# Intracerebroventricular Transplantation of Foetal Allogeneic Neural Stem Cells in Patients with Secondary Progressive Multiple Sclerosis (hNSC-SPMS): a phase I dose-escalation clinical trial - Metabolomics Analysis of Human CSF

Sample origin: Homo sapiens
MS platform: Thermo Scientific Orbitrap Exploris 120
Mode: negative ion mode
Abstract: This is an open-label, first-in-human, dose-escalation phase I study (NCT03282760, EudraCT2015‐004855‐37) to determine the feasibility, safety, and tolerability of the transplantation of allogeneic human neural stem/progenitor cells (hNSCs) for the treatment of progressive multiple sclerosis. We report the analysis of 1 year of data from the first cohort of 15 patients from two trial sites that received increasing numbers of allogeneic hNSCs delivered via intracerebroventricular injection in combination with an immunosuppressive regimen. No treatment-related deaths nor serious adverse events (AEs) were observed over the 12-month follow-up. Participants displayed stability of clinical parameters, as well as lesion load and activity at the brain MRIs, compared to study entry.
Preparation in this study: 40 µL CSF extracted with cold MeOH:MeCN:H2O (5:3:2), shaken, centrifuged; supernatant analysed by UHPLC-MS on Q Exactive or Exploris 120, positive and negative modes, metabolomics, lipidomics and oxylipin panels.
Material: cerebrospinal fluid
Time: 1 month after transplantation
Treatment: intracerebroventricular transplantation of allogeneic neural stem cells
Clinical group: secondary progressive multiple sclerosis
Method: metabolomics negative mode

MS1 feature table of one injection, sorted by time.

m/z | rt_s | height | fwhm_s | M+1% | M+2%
135.895 | 147 | 2.0e5 | 4 | - | -
585.528 | 147 | 1.8e5 | 2 | - | -
861.090 | 147 | 1.8e5 | 2 | - | -
955.121 | 147 | 1.3e5 | 2 | - | -
160.038 | 147 | 1.2e5 | 1 | - | -
529.466 | 148 | 7.8e5 | 1 | 35 | -
126.905 | 148 | 7.3e5 | 38 | - | -
505.052 | 148 | 5.4e5 | 4 | - | -
857.092 | 148 | 3.7e5 | 2 | - | -
885.349 | 148 | 3.2e5 | 1 | - | -
673.563 | 148 | 3.2e5 | 1 | - | -
114.949 | 148 | 2.2e5 | 4 | - | -
507.048 | 148 | 1.6e5 | 6 | - | -
299.259 | 148 | 6.7e5 | 1 | - | -
446.357 | 148 | 2.5e5 | 3 | - | -
860.091 | 148 | 2.0e5 | 3 | - | -
822.117 | 148 | 2.0e5 | 2 | - | -
731.067 | 148 | 1.0e6 | 3 | 75 | -
734.064 | 148 | 2.3e5 | 3 | - | -
430.103 | 148 | 2.2e5 | 1 | - | -
275.036 | 148 | 1.3e5 | 6 | - | -
291.200 | 148 | 9.8e4 | 6 | - | -
214.859 | 148 | 8.9e4 | 6 | - | -
367.269 | 148 | 7.3e4 | 3 | - | -
136.892 | 149 | 4.7e5 | 8 | - | -
659.027 | 149 | 3.3e5 | 1 | 63 | -
100.934 | 149 | 1.8e5 | 1 | - | -
785.054 | 149 | 1.7e5 | 2 | 79 | 83
693.302 | 149 | 1.1e5 | 2 | - | -
367.222 | 149 | 8.7e4 | 5 | - | -
469.293 | 149 | 8.1e4 | 5 | - | -
427.182 | 149 | 7.6e4 | 2 | - | -
137.892 | 149 | 7.3e4 | 2 | - | -
376.025 | 149 | 7.1e4 | 1 | - | -
523.079 | 149 | 7.1e4 | 2 | - | -
450.093 | 149 | 6.2e5 | 2 | 24 | 17
427.067 | 149 | 6.1e5 | 2 | 18 | -
317.055 | 149 | 4.2e5 | 1 | - | -
316.057 | 149 | 3.1e5 | 2 | - | -
897.154 | 149 | 1.3e5 | 3 | - | -
509.010 | 149 | 6.5e4 | 1 | - | -
463.113 | 149 | 3.1e5 | 1 | - | -
303.181 | 149 | 2.9e5 | 1 | - | -
775.202 | 149 | 2.5e5 | 2 | 59 | -
301.041 | 149 | 2.5e5 | 2 | - | -
525.201 | 149 | 2.2e5 | 6 | - | -
357.068 | 149 | 1.8e5 | 2 | - | -
129.056 | 149 | 1.4e5 | 5 | - | -
467.123 | 149 | 1.4e5 | 2 | - | -
888.624 | 149 | 1.3e5 | 1 | - | -
161.914 | 149 | 1.2e5 | 6 | - | -
701.594 | 149 | 1.2e5 | 5 | - | -
535.413 | 149 | 1.1e5 | 4 | - | -
956.151 | 149 | 9.6e4 | 3 | - | -
391.091 | 149 | 9.5e4 | 1 | - | -
284.268 | 149 | 9.4e4 | 3 | - | -
279.164 | 149 | 8.9e4 | 5 | - | -
112.955 | 149 | 8.4e4 | 5 | - | -
403.271 | 149 | 6.7e4 | 2 | - | -
375.025 | 149 | 3.1e5 | 6 | - | -
269.212 | 149 | 2.2e5 | 2 | - | -
932.131 | 149 | 1.4e5 | 5 | 70 | -
391.289 | 149 | 1.1e5 | 5 | - | -
84.951 | 149 | 8.8e4 | 5 | - | -
446.242 | 149 | 8.7e4 | 5 | - | -
958.150 | 149 | 8.6e4 | 1 | - | -
140.986 | 149 | 8.4e4 | 5 | - | -
135.043 | 149 | 7.7e4 | 2 | - | -
271.228 | 150 | 3.3e5 | 2 | - | -
819.595 | 150 | 2.2e5 | 5 | - | -
343.171 | 150 | 4.3e5 | 7 | - | -
289.166 | 150 | 2.7e5 | 1 | - | -
377.290 | 150 | 2.4e5 | 5 | - | -
377.299 | 150 | 1.9e5 | 4 | - | -
329.288 | 150 | 1.8e5 | 4 | - | -
817.580 | 150 | 1.4e5 | 5 | - | -
147.959 | 150 | 1.2e5 | 5 | - | -
159.942 | 150 | 1.1e5 | 2 | - | -
116.972 | 150 | 9.9e4 | 5 | - | -
241.072 | 150 | 9.8e4 | 4 | - | -
881.083 | 150 | 9.0e4 | 5 | - | -
168.989 | 150 | 8.2e4 | 5 | - | -
965.195 | 150 | 6.7e4 | 4 | - | -
493.070 | 150 | 1.3e6 | 1 | 45 | 26
559.039 | 150 | 5.9e5 | 1 | - | -
510.060 | 150 | 5.5e5 | 2 | 22 | -
487.034 | 150 | 2.6e5 | 2 | - | -
160.937 | 150 | 1.9e5 | 5 | - | -
194.906 | 150 | 8.5e4 | 3 | - | -
187.098 | 150 | 6.5e4 | 2 | - | -
277.130 | 151 | 2.6e5 | 1 | - | -
723.109 | 151 | 2.2e5 | 1 | - | -
725.105 | 151 | 2.1e5 | 1 | 34 | -
341.270 | 151 | 2.1e5 | 1 | - | -
470.261 | 151 | 1.9e5 | 6 | - | -
586.058 | 151 | 1.7e5 | 5 | 37 | -
256.236 | 151 | 1.3e5 | 7 | - | -
613.075 | 151 | 1.2e5 | 2 | - | -
946.183 | 151 | 1.0e5 | 5 | - | -
589.336 | 151 | 8.6e4 | 4 | - | -
372.066 | 151 | 7.5e4 | 4 | - | -
113.989 | 151 | 6.8e4 | 4 | - | -
594.123 | 151 | 6.6e4 | 3 | - | -
526.203 | 151 | 6.5e4 | 4 | - | -
341.174 | 151 | 1.3e6 | 5 | - | -
263.202 | 151 | 9.1e5 | 1 | - | -
351.203 | 151 | 9.0e5 | 6 | 13 | -
555.482 | 151 | 8.8e5 | 1 | 32 | -
445.085 | 151 | 7.5e5 | 2 | 31 | -
510.365 | 151 | 5.5e5 | 8 | - | -
579.125 | 151 | 4.9e5 | 2 | 48 | 30
297.153 | 151 | 4.9e5 | 9 | - | -
226.007 | 151 | 4.0e5 | 2 | - | -
573.091 | 151 | 3.5e5 | 3 | 45 | 74
259.119 | 151 | 3.2e5 | 1 | - | -
672.150 | 151 | 3.0e5 | 2 | 62 | 44
816.576 | 151 | 2.7e5 | 6 | - | -
931.131 | 151 | 2.4e5 | 5 | - | -
385.146 | 151 | 2.2e5 | 1 | - | -
593.497 | 151 | 2.1e5 | 1 | - | -
299.202 | 151 | 2.0e5 | 1 | - | -
451.058 | 151 | 2.0e5 | 3 | - | -
565.109 | 151 | 2.0e5 | 2 | - | -
896.155 | 151 | 1.9e5 | 6 | - | -
600.110 | 151 | 1.6e5 | 2 | - | -
531.391 | 151 | 1.6e5 | 1 | - | -
340.203 | 151 | 1.3e5 | 5 | - | -
954.123 | 151 | 1.3e5 | 2 | - | -
378.294 | 151 | 1.1e5 | 3 | - | -
248.582 | 151 | 1.0e5 | 5 | - | -
709.056 | 151 | 1.0e5 | 2 | - | -
149.061 | 151 | 1.0e5 | 4 | - | -
594.375 | 151 | 1.0e5 | 4 | - | -
874.491 | 151 | 9.8e4 | 5 | - | -
877.509 | 151 | 9.3e4 | 3 | - | -
597.368 | 151 | 9.2e4 | 3 | - | -
571.112 | 151 | 8.3e4 | 2 | - | -
535.135 | 151 | 8.2e4 | 1 | - | -
119.035 | 151 | 7.3e4 | 2 | - | -
957.152 | 151 | 7.0e4 | 2 | - | -
173.046 | 151 | 6.5e4 | 3 | - | -
110.976 | 151 | 6.5e4 | 5 | - | -
597.081 | 151 | 4.0e5 | 2 | 55 | 40
283.264 | 151 | 3.7e5 | 5 | - | -
633.058 | 151 | 3.1e5 | 1 | 40 | 51
537.114 | 151 | 2.9e5 | 2 | 36 | -
805.104 | 151 | 2.0e5 | 5 | - | -
943.184 | 151 | 1.4e5 | 7 | - | -
171.103 | 151 | 1.1e5 | 5 | - | -
563.249 | 151 | 8.6e4 | 3 | - | -
795.551 | 151 | 7.4e4 | 2 | - | -
157.087 | 151 | 6.5e4 | 4 | - | -
702.598 | 151 | 6.4e4 | 4 | - | -
669.121 | 151 | 4.2e5 | 3 | 55 | 37
536.381 | 151 | 2.3e5 | 5 | 46 | -
707.094 | 151 | 1.9e5 | 3 | - | -
366.218 | 151 | 1.9e5 | 2 | - | -
945.183 | 151 | 1.7e5 | 5 | - | -
706.098 | 151 | 1.5e5 | 2 | - | -
729.142 | 151 | 9.5e4 | 1 | - | -
780.116 | 151 | 7.6e4 | 2 | - | -
403.307 | 151 | 7.3e4 | 2 | - | -
418.326 | 151 | 7.1e4 | 3 | - | -
143.071 | 151 | 6.9e4 | 3 | - | -
407.157 | 151 | 6.6e4 | 2 | - | -
306.197 | 152 | 1.6e5 | 5 | - | -
180.034 | 152 | 1.3e5 | 4 | - | -
121.030 | 152 | 1.2e5 | 5 | - | -
485.271 | 152 | 9.7e4 | 4 | - | -
417.341 | 152 | 5.0e5 | 5 | - | -
596.102 | 152 | 1.4e5 | 2 | - | -
157.123 | 152 | 1.1e5 | 7 | - | -
575.070 | 152 | 1.3e6 | 1 | 45 | 56
659.081 | 152 | 4.4e5 | 1 | 60 | -
662.056 | 152 | 3.5e5 | 1 | - | -
377.004 | 152 | 3.2e5 | 1 | - | -
579.068 | 152 | 2.6e5 | 2 | - | -
261.134 | 152 | 2.4e5 | 1 | - | -
227.202 | 152 | 1.3e5 | 2 | - | -
403.325 | 152 | 1.2e5 | 5 | - | -
393.104 | 152 | 9.6e4 | 4 | - | -
794.547 | 152 | 8.2e4 | 4 | - | -
614.358 | 152 | 8.2e4 | 5 | - | -
588.341 | 152 | 7.6e4 | 2 | - | -
677.449 | 152 | 6.7e4 | 2 | - | -
687.579 | 152 | 6.5e4 | 2 | - | -
557.059 | 152 | 1.1e6 | 1 | 39 | 68
213.186 | 152 | 9.2e5 | 1 | 14 | -
844.607 | 152 | 4.2e5 | 19 | - | -
602.089 | 152 | 4.1e5 | 1 | - | -
761.328 | 152 | 3.2e5 | 1 | 50 | -
543.482 | 152 | 3.2e5 | 1 | - | -
902.522 | 152 | 2.0e5 | 3 | - | -
716.996 | 152 | 1.9e5 | 1 | - | -
593.122 | 152 | 1.6e5 | 5 | - | -
876.506 | 152 | 1.4e5 | 3 | - | -
846.619 | 152 | 1.2e5 | 3 | - | -
377.021 | 152 | 1.2e5 | 2 | - | -
842.592 | 152 | 1.1e5 | 5 | - | -
955.121 | 152 | 8.2e4 | 3 | - | -
474.388 | 152 | 8.0e4 | 2 | - | -
820.138 | 152 | 6.7e4 | 4 | - | -
659.027 | 153 | 4.0e5 | 2 | 39 | 37
804.106 | 153 | 2.8e5 | 3 | - | -
575.175 | 153 | 2.4e5 | 1 | - | -
403.289 | 153 | 1.7e5 | 5 | - | -
676.108 | 153 | 1.3e5 | 2 | - | -
142.020 | 153 | 9.6e4 | 5 | - | -
309.174 | 153 | 9.0e4 | 5 | - | -
118.016 | 153 | 8.8e4 | 5 | - | -
708.095 | 153 | 8.4e4 | 3 | - | -
841.080 | 153 | 6.8e4 | 2 | - | -
443.259 | 153 | 6.7e4 | 2 | - | -
649.089 | 153 | 8.4e5 | 1 | 48 | 56
510.060 | 153 | 8.0e5 | 2 | 39 | 21
487.034 | 153 | 4.7e5 | 2 | 33 | -
221.121 | 153 | 3.6e5 | 5 | - | -
785.053 | 153 | 2.6e5 | 2 | 64 | 99
417.322 | 153 | 2.0e5 | 6 | - | -
537.096 | 153 | 1.4e5 | 1 | - | -
160.038 | 153 | 1.4e5 | 4 | - | -
597.099 | 153 | 1.3e5 | 2 | - | -
71.014 | 153 | 1.1e5 | 3 | - | -
490.070 | 153 | 1.1e5 | 1 | - | -
526.059 | 153 | 8.8e4 | 1 | - | -
820.600 | 153 | 6.9e4 | 4 | - | -
226.007 | 153 | 3.3e5 | 3 | - | -
731.047 | 153 | 8.8e4 | 2 | - | -
723.108 | 154 | 2.0e5 | 2 | - | -
671.045 | 154 | 8.2e5 | 1 | - | -
553.109 | 154 | 7.0e5 | 1 | 51 | -
136.863 | 154 | 3.8e5 | 6 | - | -
377.004 | 154 | 2.7e5 | 1 | - | -
535.099 | 154 | 2.1e5 | 1 | - | -
211.046 | 154 | 9.4e5 | 1 | - | -
74.990 | 154 | 5.2e5 | 2 | - | -
99.926 | 154 | 4.4e5 | 6 | - | -
299.099 | 154 | 3.6e5 | 2 | - | -
286.065 | 154 | 3.0e5 | 2 | - | -
301.023 | 154 | 2.9e5 | 2 | - | -
373.045 | 154 | 1.3e6 | 3 | 22 | 25
150.009 | 154 | 1.3e6 | 1 | - | -
285.065 | 154 | 1.2e6 | 1 | - | -
725.087 | 154 | 9.4e5 | 1 | 55 | 92
91.021 | 154 | 9.3e5 | 1 | - | -
226.062 | 154 | 8.7e5 | 1 | - | -
227.022 | 154 | 8.3e5 | 1 | - | -
300.026 | 154 | 6.4e5 | 2 | - | -
359.047 | 154 | 5.9e5 | 1 | - | -
74.991 | 154 | 5.6e5 | 1 | - | -
321.063 | 154 | 5.0e5 | 1 | - | -
299.081 | 154 | 4.4e5 | 2 | - | -
118.918 | 154 | 4.0e5 | 21 | - | -
242.038 | 154 | 3.3e5 | 1 | - | -
163.040 | 154 | 2.7e5 | 2 | - | -
326.188 | 154 | 2.5e5 | 4 | - | -
103.004 | 154 | 2.4e5 | 2 | - | -
159.943 | 154 | 2.4e5 | 2 | - | -
135.971 | 154 | 2.2e5 | 7 | - | -
469.283 | 154 | 2.1e5 | 2 | - | -
297.243 | 155 | 6.9e5 | 2 | - | -
533.352 | 155 | 6.2e5 | 2 | - | -
585.529 | 155 | 4.2e5 | 2 | - | -
156.945 | 155 | 3.4e5 | 11 | - | -
217.854 | 155 | 2.6e5 | 13 | - | -
103.040 | 155 | 1.9e5 | 7 | - | -
159.939 | 155 | 8.1e5 | 21 | - | -
595.102 | 155 | 4.5e5 | 2 | - | -
125.900 | 155 | 3.0e5 | 2 | - | -
418.344 | 155 | 1.6e5 | 3 | - | -
255.233 | 155 | 7.5e5 | 18 | - | -
543.481 | 155 | 6.4e5 | 1 | - | -
441.263 | 155 | 2.7e5 | 2 | - | -
587.339 | 155 | 2.7e5 | 3 | - | -
653.085 | 155 | 2.7e5 | 1 | - | -
678.107 | 155 | 2.7e5 | 1 | - | -
536.381 | 155 | 2.6e5 | 2 | - | -
134.895 | 155 | 1.3e6 | 2 | - | -
275.054 | 155 | 2.5e5 | 3 | - | -
82.954 | 155 | 2.3e5 | 7 | - | -
467.232 | 155 | 1.2e5 | 2 | - | -
701.594 | 155 | 1.1e5 | 2 | - | -
375.025 | 156 | 1.9e5 | 3 | - | -
306.201 | 156 | 1.9e5 | 1 | - | -
93.020 | 156 | 1.1e5 | 1 | - | -
391.315 | 156 | 1.1e6 | 11 | - | -
519.104 | 156 | 4.3e5 | 3 | 44 | 22
645.130 | 156 | 2.7e5 | 2 | 47 | -
366.222 | 156 | 2.1e5 | 2 | - | -
669.175 | 156 | 1.6e5 | 3 | - | -
729.178 | 156 | 1.5e5 | 1 | - | -
387.097 | 156 | 1.4e5 | 2 | - | -
248.582 | 156 | 1.3e5 | 2 | - | -
633.057 | 156 | 1.2e5 | 2 | - | -
507.031 | 156 | 1.2e5 | 11 | - | -
946.183 | 156 | 1.0e5 | 4 | - | -
307.194 | 156 | 1.0e5 | 3 | - | -
609.153 | 156 | 9.6e4 | 2 | - | -
722.147 | 156 | 9.1e4 | 2 | - | -
411.170 | 156 | 8.6e4 | 5 | - | -
831.595 | 156 | 8.3e4 | 10 | - | -
275.036 | 156 | 8.2e4 | 5 | - | -
351.052 | 156 | 7.9e4 | 2 | - | -
557.060 | 156 | 7.7e4 | 1 | - | -
579.358 | 156 | 7.4e4 | 4 | - | -
956.122 | 156 | 7.1e4 | 4 | - | -
378.294 | 156 | 7.0e4 | 2 | - | -
673.080 | 156 | 6.7e4 | 3 | - | -
513.088 | 156 | 8.7e5 | 1 | 30 | 46
537.132 | 156 | 5.4e5 | 1 | 39 | -
387.061 | 156 | 4.3e5 | 1 | - | -
136.863 | 156 | 3.4e5 | 3 | - | -
477.111 | 156 | 2.4e5 | 1 | - | -
540.107 | 156 | 2.1e5 | 1 | - | -
655.422 | 156 | 2.0e5 | 1 | - | -
71.014 | 156 | 9.1e4 | 2 | - | -
92.022 | 156 | 6.4e4 | 3 | - | -
167.040 | 156 | 6.4e4 | 3 | - | -
573.091 | 157 | 1.1e6 | 2 | 42 | 59
674.128 | 157 | 3.5e5 | 1 | - | -
600.110 | 157 | 2.4e5 | 2 | 52 | -
618.102 | 157 | 1.7e5 | 2 | - | -
659.027 | 157 | 1.5e5 | 2 | 55 | -
160.937 | 157 | 1.4e5 | 2 | - | -
670.175 | 157 | 1.2e5 | 2 | - | -
424.074 | 157 | 9.9e4 | 4 | - | -
359.011 | 157 | 9.3e4 | 3 | - | -
787.052 | 157 | 9.3e4 | 1 | - | -
160.943 | 157 | 7.0e4 | 4 | - | -
372.065 | 157 | 1.2e6 | 1 | - | -
373.063 | 157 | 1.1e6 | 1 | 17 | -
389.077 | 157 | 8.6e5 | 1 | 19 | -
299.044 | 157 | 4.1e5 | 2 | - | -
167.020 | 157 | 3.3e5 | 1 | - | -
425.071 | 157 | 2.2e5 | 5 | - | -
277.217 | 157 | 2.0e5 | 1 | - | -
298.051 | 157 | 1.7e5 | 2 | - | -
357.050 | 157 | 1.5e5 | 2 | - | -
349.055 | 157 | 1.3e5 | 4 | - | -
358.013 | 157 | 1.3e5 | 4 | - | -
655.050 | 157 | 1.2e5 | 2 | - | -
525.077 | 157 | 1.2e5 | 2 | - | -
944.185 | 157 | 1.0e5 | 4 | - | -
673.044 | 157 | 9.8e4 | 1 | - | -
671.173 | 157 | 8.3e4 | 2 | - | -
655.159 | 157 | 7.5e4 | 2 | - | -
616.105 | 158 | 7.1e5 | 2 | 46 | -
391.019 | 158 | 6.1e5 | 2 | 18 | -
449.044 | 158 | 5.2e5 | 2 | 27 | 36
595.102 | 158 | 5.2e5 | 1 | 38 | -
553.109 | 158 | 4.3e5 | 2 | 30 | 29
676.108 | 158 | 3.4e5 | 2 | 69 | 44
99.926 | 158 | 2.7e5 | 2 | - | -
417.322 | 158 | 2.0e5 | 10 | 40 | -
581.104 | 158 | 1.9e5 | 2 | 60 | -
467.123 | 158 | 1.8e5 | 2 | - | -
377.004 | 158 | 1.8e5 | 2 | - | -
731.048 | 158 | 1.8e5 | 1 | - | -
433.012 | 158 | 1.5e5 | 1 | - | -
509.064 | 158 | 1.4e5 | 2 | - | -
672.045 | 158 | 1.2e5 | 2 | - | -
112.955 | 158 | 1.1e5 | 3 | - | -
535.099 | 158 | 1.0e5 | 2 | - | -
874.491 | 158 | 7.8e4 | 2 | - | -
695.312 | 158 | 1.2e6 | 1 | 44 | -
803.107 | 158 | 5.2e5 | 6 | - | -
681.297 | 158 | 3.0e5 | 1 | - | -
671.268 | 158 | 2.9e5 | 1 | - | -
752.106 | 158 | 2.5e5 | 1 | - | -
753.226 | 158 | 2.5e5 | 1 | 48 | -
613.076 | 158 | 2.0e5 | 2 | 56 | 40
377.299 | 158 | 1.7e5 | 6 | - | -
171.103 | 158 | 1.6e5 | 2 | - | -
833.170 | 158 | 1.3e5 | 4 | - | -
318.980 | 158 | 1.1e5 | 1 | - | -
902.522 | 158 | 9.7e4 | 5 | - | -
953.177 | 158 | 8.2e4 | 4 | - | -
143.071 | 158 | 6.6e4 | 3 | - | -
403.325 | 158 | 1.3e5 | 11 | - | -
403.289 | 158 | 8.1e4 | 7 | - | -
794.140 | 158 | 7.0e4 | 2 | - | -
537.114 | 158 | 1.2e5 | 1 | - | -
831.156 | 158 | 6.4e4 | 2 | - | -
569.497 | 159 | 1.5e5 | 1 | - | -
954.178 | 159 | 6.6e4 | 2 | - | -
929.133 | 159 | 5.0e5 | 6 | 84 | 89
674.128 | 159 | 4.8e5 | 1 | 54 | 32
657.138 | 159 | 4.0e5 | 1 | 35 | -
804.107 | 159 | 3.7e5 | 6 | - | -
315.058 | 159 | 3.4e5 | 2 | - | -
136.863 | 159 | 2.7e5 | 3 | - | -
611.133 | 159 | 1.8e5 | 1 | - | -
730.086 | 159 | 1.3e5 | 2 | 68 | -
957.152 | 159 | 1.3e5 | 5 | 91 | -
934.128 | 159 | 1.3e5 | 4 | - | -
316.075 | 159 | 1.1e5 | 4 | - | -
947.143 | 159 | 7.7e4 | 1 | - | -
387.275 | 159 | 7.0e4 | 3 | - | -
291.200 | 159 | 6.8e4 | 4 | - | -
894.156 | 159 | 1.1e6 | 6 | 86 | 44
